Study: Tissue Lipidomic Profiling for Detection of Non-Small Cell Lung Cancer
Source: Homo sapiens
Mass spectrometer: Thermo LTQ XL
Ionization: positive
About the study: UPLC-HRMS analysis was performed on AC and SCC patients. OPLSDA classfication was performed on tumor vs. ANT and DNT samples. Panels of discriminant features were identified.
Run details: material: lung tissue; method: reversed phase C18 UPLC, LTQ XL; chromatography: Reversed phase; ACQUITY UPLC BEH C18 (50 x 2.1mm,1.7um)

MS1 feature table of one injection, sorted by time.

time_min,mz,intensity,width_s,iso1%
6.65,84.080,5.1e5,23,-
6.65,102.091,3.4e5,18,-
6.69,782.568,1.9e6,11,44
6.69,540.532,2.6e5,9,22
6.69,86.953,1.0e5,11,-
6.73,102.127,9.8e5,23,-
6.73,59.060,4.9e5,18,2
6.73,121.122,3.7e5,11,-
6.76,536.163,1.0e6,14,36
6.80,64.015,5.7e5,25,-
6.80,84.080,4.8e5,11,-
6.92,384.346,4.3e5,66,10
6.95,61.064,1.0e5,11,-
6.99,59.060,3.9e5,11,-
6.99,719.567,2.4e5,11,26
7.03,445.365,9.9e4,11,22
7.03,197.128,7.0e4,66,-
7.07,102.127,7.8e5,9,-
7.07,64.015,5.2e5,16,-
7.07,121.122,3.7e5,41,-
7.11,756.552,5.4e5,11,-
7.11,60.044,6.4e4,21,-
7.15,102.127,7.9e5,9,-
7.15,64.015,5.6e5,11,-
7.15,59.060,3.8e5,9,-
7.15,744.550,1.1e5,11,36
7.18,61.064,1.1e5,11,-
7.26,806.568,1.5e6,14,43
7.26,102.127,7.5e5,11,-
7.26,59.060,4.6e5,21,-
7.26,102.091,3.6e5,11,-
7.26,89.620,8.0e4,11,-
7.30,64.015,5.3e5,9,-
7.30,121.122,4.0e5,11,-
7.34,832.580,7.5e4,14,43
7.37,171.148,6.6e4,69,-
7.41,102.127,7.9e5,16,-
7.41,64.015,5.2e5,9,-
7.45,510.485,2.1e5,11,14
7.49,64.015,5.9e5,18,-
7.53,84.080,5.2e5,11,-
7.53,102.091,3.6e5,16,-
7.53,725.551,1.1e5,18,42
7.56,59.060,1.0e6,16,-
7.60,706.536,4.9e6,13,41
7.60,78.505,2.7e5,13,-
7.60,78.617,9.7e4,13,-
7.64,703.574,1.7e7,18,44
7.64,59.060,1.2e6,7,-
7.64,78.176,9.8e5,16,-
7.64,78.287,4.1e5,11,-
7.64,78.399,6.4e4,11,-
7.68,59.060,1.2e6,18,-
7.68,703.553,1.1e5,16,-
7.71,536.500,7.0e4,13,48
7.75,84.080,5.0e5,22,-
7.75,197.422,6.8e4,54,-
7.79,732.552,5.7e6,27,41
7.79,764.517,8.3e4,16,48
7.86,782.568,9.3e6,13,48
7.86,86.953,5.3e5,11,-
7.86,87.065,2.4e5,13,-
7.86,69.044,2.0e5,13,-
7.86,722.507,6.9e4,13,46
7.86,197.419,6.2e4,18,-
7.90,729.586,1.5e5,13,32
7.94,808.583,2.2e6,13,41
7.94,89.844,1.1e5,11,-
8.01,81.507,1.2e5,25,-
8.05,121.121,4.5e5,60,3
8.05,64.015,4.3e5,27,-
8.05,790.569,7.9e4,13,47
8.09,102.127,5.7e5,36,-
8.12,59.060,1.2e6,9,-
8.16,84.286,9.2e5,9,-
8.16,836.538,1.4e5,16,45
8.16,780.546,6.9e4,20,41
8.20,59.060,1.5e6,9,-
8.20,84.398,5.5e5,16,-
8.20,84.509,9.6e4,9,-
8.20,758.532,8.7e4,18,49
8.20,283.740,8.0e4,45,-
8.23,758.567,2.1e7,16,46
8.23,84.286,1.2e6,16,-
8.23,69.044,2.5e5,11,-
8.23,197.418,6.9e4,16,-
8.27,59.060,1.5e6,7,-
8.27,758.599,1.4e5,16,41
8.27,759.543,7.1e4,13,-
8.27,758.522,7.0e4,13,62
8.31,84.080,5.5e5,27,-
8.31,759.594,7.3e4,18,-
8.38,784.583,6.1e6,16,47
8.38,59.060,1.3e6,16,-
8.38,84.286,6.2e5,9,-
8.38,102.090,4.0e5,33,-
8.38,87.177,3.5e5,13,-
8.38,87.289,1.5e5,13,-
8.42,740.519,3.8e5,13,32
8.42,61.064,2.2e5,67,-
8.49,121.121,4.4e5,36,-
8.49,64.015,3.9e5,34,-
8.49,766.534,2.6e5,11,36
8.53,102.127,5.2e5,31,-
8.53,102.090,3.5e5,13,-
8.57,705.589,3.1e6,13,40
8.57,78.400,1.7e5,13,-
8.57,818.600,6.1e4,13,51
8.61,59.060,9.5e5,9,-
8.64,904.586,3.0e5,14,36
8.64,810.596,2.4e5,14,42
8.64,808.580,1.8e5,18,51
8.64,524.500,7.5e4,14,34
8.76,748.525,1.5e6,11,40
8.76,59.060,1.2e6,11,-
8.76,83.171,7.2e4,11,-
8.79,766.572,2.8e6,13,41
8.79,720.552,1.9e6,13,33
8.79,610.180,2.4e5,13,38
8.79,85.176,1.5e5,13,-
8.79,69.044,1.0e5,11,-
8.79,80.062,9.3e4,13,-
8.83,59.060,1.1e6,11,-
8.83,84.080,5.5e5,16,-
8.87,716.519,4.0e5,13,35
8.87,717.587,3.4e5,13,27
8.87,61.064,1.9e5,27,-
8.87,812.539,1.4e5,18,45
8.87,87.177,1.1e5,18,-
8.91,792.585,2.6e5,13,39
8.91,774.538,1.0e5,13,52
8.94,84.080,5.4e5,9,-
8.94,102.090,3.9e5,20,-
8.98,746.567,6.7e5,13,25
8.98,742.536,6.7e5,13,30
9.02,766.555,1.7e5,16,-
9.05,102.091,3.8e5,27,-
9.05,796.580,1.3e5,14,42
9.05,103.111,1.0e5,52,-
9.09,59.060,1.1e6,25,-
9.09,102.127,6.2e5,11,4
9.09,84.080,5.4e5,25,-
9.09,64.015,4.8e5,14,-
9.09,384.346,3.8e5,27,11
9.09,792.571,1.1e5,11,37
9.09,772.580,9.4e4,16,41
9.17,102.127,6.6e5,18,3
9.17,167.012,6.2e4,52,-
9.21,103.111,9.9e4,65,-
9.24,768.589,1.9e6,16,41
9.24,85.400,1.0e5,16,-
9.28,742.572,4.4e5,11,26
9.28,788.540,2.5e5,16,33
9.32,794.604,1.4e6,16,49
9.32,64.015,4.9e5,23,-
9.32,88.291,7.0e4,14,-
9.36,680.478,8.8e5,14,29
9.36,102.127,6.1e5,11,-
9.39,121.122,4.2e5,27,-
9.43,64.015,4.4e5,20,-
9.47,59.060,1.1e6,25,2
9.47,80.504,2.0e5,7,-
9.51,772.582,4.0e5,14,43
9.54,724.526,4.5e6,18,44
9.54,80.615,1.1e5,14,-
9.58,84.080,5.7e5,43,-
9.58,102.090,3.8e5,27,-
9.58,61.064,2.0e5,45,-
9.62,810.597,4.1e5,16,36
9.62,834.597,3.6e5,14,46
9.66,750.542,1.8e6,16,44
9.66,102.127,5.8e5,7,-
9.66,83.395,9.5e4,14,-
9.69,64.015,4.3e5,9,-
9.73,744.588,5.8e5,14,27
9.73,61.064,1.4e5,9,-
9.77,770.602,1.9e5,14,37
9.88,102.127,6.9e5,14,-
9.88,560.498,2.1e5,11,26
9.92,64.015,4.8e5,14,1
9.92,121.121,4.2e5,27,-
9.92,59.836,1.6e5,11,-
9.92,520.505,1.4e5,11,26
9.96,538.517,2.8e6,14,36
9.96,59.060,8.7e5,16,-
9.96,102.127,6.6e5,20,-
9.96,814.554,8.4e4,16,51
10.00,84.080,5.4e5,11,-
10.00,81.731,2.9e5,7,-
10.03,756.546,1.0e5,11,33
10.07,81.620,1.7e6,9,-
10.07,102.090,3.8e5,38,-
10.07,734.533,1.2e5,7,52
10.07,735.597,9.0e4,18,-
10.11,734.568,2.9e7,18,44
10.11,81.731,7.3e5,11,-
10.11,700.524,1.1e5,16,42
10.15,81.843,1.3e5,16,-
10.15,197.431,1.0e5,16,-
10.15,734.505,8.7e4,13,26
10.15,199.318,6.4e4,9,-
10.18,59.060,1.5e6,24,-
10.18,84.510,4.6e5,9,-
10.18,734.540,2.2e5,16,30
10.22,81.620,1.5e6,9,-
10.22,197.435,8.5e4,11,-
10.26,731.603,9.1e5,16,31
10.26,283.740,1.0e5,33,-
10.29,59.060,1.5e6,11,3
10.33,760.583,2.1e7,18,46
10.33,84.622,5.3e5,18,-
10.33,78.090,2.1e5,42,-
10.33,792.548,9.0e4,16,49
10.33,197.437,8.3e4,18,-
10.33,84.733,7.7e4,13,-
10.37,84.510,1.2e6,18,-
10.37,760.608,1.4e5,16,46
10.37,760.553,1.1e5,20,44
10.37,760.618,9.2e4,22,40
10.44,810.599,4.7e6,13,46
10.44,84.080,5.6e5,27,-
10.44,121.121,4.4e5,22,-
10.44,69.044,2.5e5,31,-
10.44,90.068,2.5e5,13,-
10.44,61.064,2.1e5,45,-
10.48,59.060,1.5e6,11,-
10.48,90.179,9.8e4,11,-
10.48,836.610,7.9e4,16,59
10.52,84.080,5.4e5,9,-
10.52,757.617,9.8e4,13,50
10.52,750.538,7.6e4,20,49
10.55,102.090,3.9e5,9,-
10.63,102.127,6.3e5,18,-
10.66,59.060,7.4e5,9,-
10.70,102.127,6.7e5,7,-
10.70,64.015,5.2e5,9,-
10.74,840.569,6.6e4,20,53
10.78,812.612,1.7e5,18,44
10.82,59.060,1.2e6,18,-
10.82,102.127,5.8e5,20,-
10.82,87.401,3.7e5,9,-
10.85,84.080,5.7e5,31,-
10.85,64.015,4.1e5,13,-
10.89,121.121,4.6e5,27,3
10.93,786.599,1.1e7,20,48
10.93,87.401,6.6e5,13,-
10.93,102.090,3.9e5,27,-
10.93,87.513,3.1e5,18,-
10.96,59.060,1.3e6,20,2
10.96,69.044,1.1e5,13,-
10.96,808.577,8.6e4,22,47
11.00,738.539,1.1e5,16,55
11.08,718.536,8.0e5,16,26
11.11,748.582,3.6e5,18,27
11.11,540.531,7.7e4,16,24
11.19,768.552,2.5e6,18,42
11.19,102.127,5.7e5,20,-
11.19,102.090,3.9e5,9,-
11.19,85.396,1.4e5,11,-
11.19,684.199,7.2e4,16,56
11.23,64.015,4.7e5,22,-
11.26,744.551,4.8e5,14,26
11.34,102.090,4.0e5,32,-
11.34,796.617,9.1e4,18,48
11.38,84.080,5.3e5,11,-
11.38,121.122,4.6e5,36,-
11.45,84.080,5.4e5,16,-
11.45,733.618,1.4e5,14,37
11.45,87.841,1.3e5,20,-
11.49,790.558,2.4e6,23,45
11.49,102.127,5.4e5,16,-
11.53,718.573,2.6e6,18,40
11.53,79.843,1.4e5,16,-
11.60,59.060,1.0e6,45,-
11.60,776.555,2.5e5,13,38
11.60,61.064,1.8e5,27,-
11.64,744.588,9.7e5,13,31
11.64,84.080,5.6e5,16,-
11.64,794.601,1.0e5,18,44
11.68,748.583,8.2e5,13,26
11.68,752.557,7.3e5,13,31
11.71,812.614,1.3e6,14,37
11.71,90.292,6.2e4,14,-
11.75,744.553,1.1e6,14,32
11.75,102.127,4.8e5,16,-
11.79,84.080,5.5e5,14,-
11.79,102.091,4.0e5,9,-
11.79,61.064,1.8e5,9,-
11.86,774.598,4.0e5,14,29
11.90,64.015,5.9e5,23,1
11.94,102.127,7.3e5,14,-
11.94,102.091,3.5e5,21,-
11.98,720.589,1.8e6,18,41
11.98,121.122,4.2e5,11,-
11.98,61.064,1.4e5,18,-
11.98,80.067,9.9e4,16,-
12.02,59.060,5.4e5,16,-
12.02,64.015,5.3e5,14,1
12.02,84.080,5.2e5,21,-
12.05,746.605,1.9e6,23,45
12.05,82.957,1.0e5,18,-
12.13,121.122,4.0e5,18,-
12.24,84.080,4.9e5,9,-
12.24,796.618,1.0e5,16,40
12.28,102.127,8.3e5,21,4
12.28,64.015,5.8e5,14,-
12.28,59.060,4.5e5,21,-
12.32,102.127,7.4e5,9,5
12.32,406.327,1.0e5,18,6
12.40,102.127,7.8e5,30,4
12.44,64.015,5.9e5,32,-
12.44,102.091,2.9e5,14,-
12.48,84.080,5.0e5,14,-
12.48,59.060,3.3e5,9,-
12.55,84.080,5.3e5,9,-
12.55,102.091,3.8e5,14,-
12.55,61.064,1.6e5,18,-
12.55,770.565,6.9e4,18,40
12.59,121.122,4.5e5,32,-
12.63,752.558,2.4e6,18,46
12.63,702.542,2.0e6,18,41
12.63,59.060,6.1e5,9,-
12.63,83.619,1.3e5,18,-
12.63,78.061,1.1e5,18,-
12.67,102.091,3.5e5,9,-
12.67,61.064,1.7e5,11,-
12.67,838.627,1.2e5,16,44
12.70,84.080,5.2e5,21,-
12.70,103.111,1.1e5,107,-
12.78,64.015,6.0e5,16,1
12.78,102.127,5.8e5,14,-
12.78,610.538,2.8e5,11,23
12.78,728.555,1.2e5,21,35
12.82,59.060,6.4e5,16,-
12.86,102.127,8.4e5,9,-
12.86,384.346,4.8e5,132,-
12.86,121.122,4.1e5,23,-
12.86,636.552,7.8e4,16,33
12.89,102.091,3.6e5,12,-
12.97,102.127,7.8e5,9,5
12.97,84.080,4.6e5,12,-
12.97,167.012,7.1e4,53,3
13.05,102.127,8.2e5,41,5
13.05,84.080,4.8e5,12,-
13.05,406.328,9.6e4,26,5
13.09,186.043,8.6e4,117,-
13.17,785.650,1.6e5,18,29
13.20,64.015,5.9e5,59,-
13.20,59.060,4.3e5,12,-
13.24,121.122,4.5e5,23,-
13.28,566.547,6.8e4,16,35
13.32,84.080,4.7e5,9,-
13.32,61.064,1.7e5,14,-
13.32,728.555,8.3e4,16,38
13.36,762.599,3.0e6,16,45
13.36,84.734,1.7e5,16,-
13.36,84.846,6.8e4,14,-
13.47,59.060,8.9e5,16,-
13.47,121.122,4.5e5,16,-
13.51,759.636,1.1e6,18,34
13.54,87.625,3.4e5,23,-
13.54,796.580,8.3e4,18,39
13.58,788.615,6.2e6,23,48
13.58,59.060,1.1e6,9,2
13.62,78.090,1.4e5,18,-
13.66,811.667,1.9e6,20,46
13.66,59.060,9.4e5,14,2
13.66,102.090,4.0e5,11,-
13.66,87.737,1.6e5,23,-
13.66,90.187,1.0e5,18,-
13.69,84.080,5.7e5,39,-
13.73,121.121,5.0e5,18,-
13.77,102.091,3.8e5,9,-
13.81,84.080,5.4e5,16,-
13.81,785.651,4.0e5,14,30
13.88,84.080,5.6e5,18,-
13.88,64.015,5.3e5,30,-
13.88,121.122,5.2e5,7,-
13.88,814.627,8.2e4,16,49
13.96,102.127,8.1e5,11,-
14.00,406.328,1.6e5,14,14
14.04,64.015,5.0e5,23,-
14.08,102.127,7.2e5,9,-
14.11,121.122,6.9e5,25,-
14.11,59.060,5.5e5,16,-
14.15,746.568,2.4e6,11,43
14.15,82.953,1.3e5,11,-
14.19,103.111,1.7e5,85,-
14.23,84.080,6.7e5,23,-
14.23,102.091,4.5e5,9,-
14.26,384.346,7.8e5,52,12
14.26,59.060,5.5e5,25,-
14.30,102.127,6.7e5,14,-
14.30,64.015,4.4e5,11,-
14.30,818.586,8.3e4,9,43
14.34,121.122,8.5e5,23,-
14.34,799.667,5.0e5,9,25
14.34,102.091,4.5e5,11,3
14.38,102.127,6.5e5,16,-
14.38,780.587,2.3e5,9,32
